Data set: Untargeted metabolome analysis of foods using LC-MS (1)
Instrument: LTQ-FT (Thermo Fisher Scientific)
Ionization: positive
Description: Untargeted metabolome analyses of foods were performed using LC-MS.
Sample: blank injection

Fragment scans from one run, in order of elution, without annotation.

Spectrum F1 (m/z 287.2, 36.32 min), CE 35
92.8 9%, 107.1 28%, 110.9 7%, 144.1 11%, 145.0 19%, 154.9 11%, 157.2 5%, 171.1 5%, 175.0 17%, 186.9 7%, 193.2 18%, 197.3 14%, 199.1 61%, 213.3 59%, 224.8 48%, 227.1 22%, 228.7 11%, 241.2 15%, 242.1 5%, 242.9 8%, 245.4 10%, 246.1 29%, 269.0 100%, 270.0 6%

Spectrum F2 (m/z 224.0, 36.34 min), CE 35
175.0 3%, 179.3 2%, 182.9 100%, 188.8 2%, 193.2 2%, 200.9 7%, 203.6 4%, 207.0 57%, 224.1 2%

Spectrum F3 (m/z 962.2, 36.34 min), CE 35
542.0 20%, 672.7 20%, 767.6 66%, 812.6 100%, 821.5 74%, 908.2 24%, 943.7 48%, 962.1 68%

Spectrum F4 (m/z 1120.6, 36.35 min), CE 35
521.5 25%, 744.0 67%, 890.5 37%, 990.1 95%, 1069.8 31%, 1084.4 31%, 1087.6 100%

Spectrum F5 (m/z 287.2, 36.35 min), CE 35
100.8 5%, 124.9 5%, 175.1 22%, 181.2 5%, 190.0 7%, 199.1 21%, 215.0 11%, 223.1 19%, 225.0 32%, 229.3 12%, 241.1 11%, 243.4 11%, 245.0 26%, 246.0 30%, 251.0 9%, 254.4 20%, 257.1 23%, 269.1 100%, 270.2 40%, 271.0 10%

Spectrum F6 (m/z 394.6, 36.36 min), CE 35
266.6 24%, 281.7 20%, 285.3 9%, 313.2 25%, 337.4 19%, 338.8 12%, 353.2 21%, 385.8 100%

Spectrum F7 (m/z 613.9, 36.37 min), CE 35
299.7 9%, 423.2 16%, 469.2 12%, 517.1 6%, 564.2 12%, 567.8 18%, 572.5 29%, 577.1 12%, 602.6 100%

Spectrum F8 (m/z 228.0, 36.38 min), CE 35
104.8 1%, 128.1 7%, 132.7 1%, 151.2 3%, 171.4 3%, 183.0 2%, 185.2 2%, 186.9 100%, 191.3 1%, 193.2 3%, 207.6 2%, 209.9 6%, 210.9 2%

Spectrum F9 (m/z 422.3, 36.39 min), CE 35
257.2 2%, 270.9 2%, 328.3 1%, 347.2 2%, 377.1 8%, 377.8 4%, 385.0 4%, 386.4 3%, 391.1 100%, 404.3 8%, 407.8 6%

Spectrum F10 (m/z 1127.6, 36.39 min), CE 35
308.6 28%, 809.4 62%, 904.4 100%, 915.5 73%

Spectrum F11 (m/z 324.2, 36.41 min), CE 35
212.0 2%, 268.2 100%

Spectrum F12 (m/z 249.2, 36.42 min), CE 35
100.9 7%, 114.9 38%, 116.5 4%, 117.2 4%, 158.8 3%, 172.4 18%, 173.1 100%, 175.1 15%, 177.0 1%, 187.2 2%, 192.9 6%, 202.9 11%, 204.8 1%, 205.4 2%, 207.0 2%, 220.9 1%, 231.0 12%

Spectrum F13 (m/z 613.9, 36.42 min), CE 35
490.0 100%, 578.1 72%

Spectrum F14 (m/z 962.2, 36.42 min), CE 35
943.5 71%, 962.6 100%

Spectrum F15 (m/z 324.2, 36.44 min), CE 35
212.1 1%, 268.2 100%

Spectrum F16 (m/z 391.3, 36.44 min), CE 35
113.6 3%, 144.7 2%, 149.0 92%, 150.0 64%, 166.3 9%, 166.9 21%, 167.9 19%, 183.1 9%, 202.8 2%, 236.1 8%, 258.2 6%, 258.9 3%, 260.1 13%, 261.4 26%, 262.0 5%, 279.2 88%, 280.1 100%, 300.7 3%, 311.2 3%, 325.3 4%, 329.0 6%, 332.4 6%, 338.3 8%, 346.1 10%, 347.2 5%, 348.0 2%, 350.7 15%, 353.0 3%, 374.1 15%, 375.0 11%, 376.9 2%

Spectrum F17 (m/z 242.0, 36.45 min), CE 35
192.2 2%, 200.9 100%, 210.2 2%, 224.2 4%

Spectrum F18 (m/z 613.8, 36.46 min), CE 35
397.1 16%, 555.9 26%, 571.4 100%, 604.4 76%, 613.7 9%

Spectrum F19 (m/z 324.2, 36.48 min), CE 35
212.1 3%, 268.1 100%

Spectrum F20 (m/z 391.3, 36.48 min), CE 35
121.0 3%, 122.3 7%, 149.0 100%, 150.0 34%, 160.0 2%, 163.0 3%, 166.9 48%, 167.8 6%, 197.9 3%, 251.1 5%, 254.4 4%, 260.8 26%, 261.8 32%, 266.9 2%, 273.2 3%, 279.0 42%, 280.0 84%, 285.9 2%, 302.2 2%, 329.2 10%, 332.2 5%, 347.3 11%, 351.1 6%, 357.2 6%, 360.1 10%, 373.7 6%, 374.3 11%, 375.4 23%

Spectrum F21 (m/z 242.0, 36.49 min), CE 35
127.0 3%, 135.1 5%, 173.8 3%, 182.1 7%, 200.2 11%, 200.9 100%, 206.1 5%, 209.8 3%, 211.5 7%, 219.1 3%, 224.2 16%, 226.0 4%

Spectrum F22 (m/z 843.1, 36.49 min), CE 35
366.6 28%, 516.4 11%, 766.8 33%, 786.8 32%, 825.2 6%, 831.8 100%

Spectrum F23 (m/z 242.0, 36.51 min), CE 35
135.1 2%, 138.2 1%, 183.9 4%, 186.2 2%, 196.0 3%, 197.2 2%, 199.5 3%, 201.0 100%, 210.1 1%, 213.9 2%, 218.9 6%, 221.9 3%, 223.9 16%

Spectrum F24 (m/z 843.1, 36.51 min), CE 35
619.7 43%, 738.7 30%, 780.6 100%, 788.9 14%, 807.0 52%, 822.2 31%, 825.6 37%

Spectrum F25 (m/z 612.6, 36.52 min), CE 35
155.8 39%, 267.1 19%, 281.3 100%, 337.8 15%, 344.5 26%, 520.5 27%, 556.0 43%, 564.9 20%, 571.3 14%, 576.8 27%, 582.9 27%, 594.0 21%

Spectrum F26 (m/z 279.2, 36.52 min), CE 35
80.1 1%, 109.3 1%, 135.2 1%, 137.0 3%, 149.0 9%, 167.1 24%, 204.3 8%, 204.9 100%, 223.2 2%, 228.2 1%, 234.8 2%, 238.0 3%, 255.9 1%, 259.0 1%, 261.2 7%

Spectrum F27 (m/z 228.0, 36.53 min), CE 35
67.0 6%, 87.1 2%, 88.0 1%, 105.0 2%, 128.9 2%, 184.2 2%, 186.9 100%, 200.3 1%, 204.4 4%, 210.1 17%, 228.1 2%

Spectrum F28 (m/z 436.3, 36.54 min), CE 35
201.0 2%, 211.1 4%, 355.0 2%, 391.1 100%, 394.8 2%, 401.0 2%, 402.3 12%, 419.0 6%, 425.8 8%

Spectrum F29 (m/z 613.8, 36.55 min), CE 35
237.0 100%, 413.5 15%, 559.5 38%

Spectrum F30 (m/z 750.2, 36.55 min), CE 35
711.9 100%
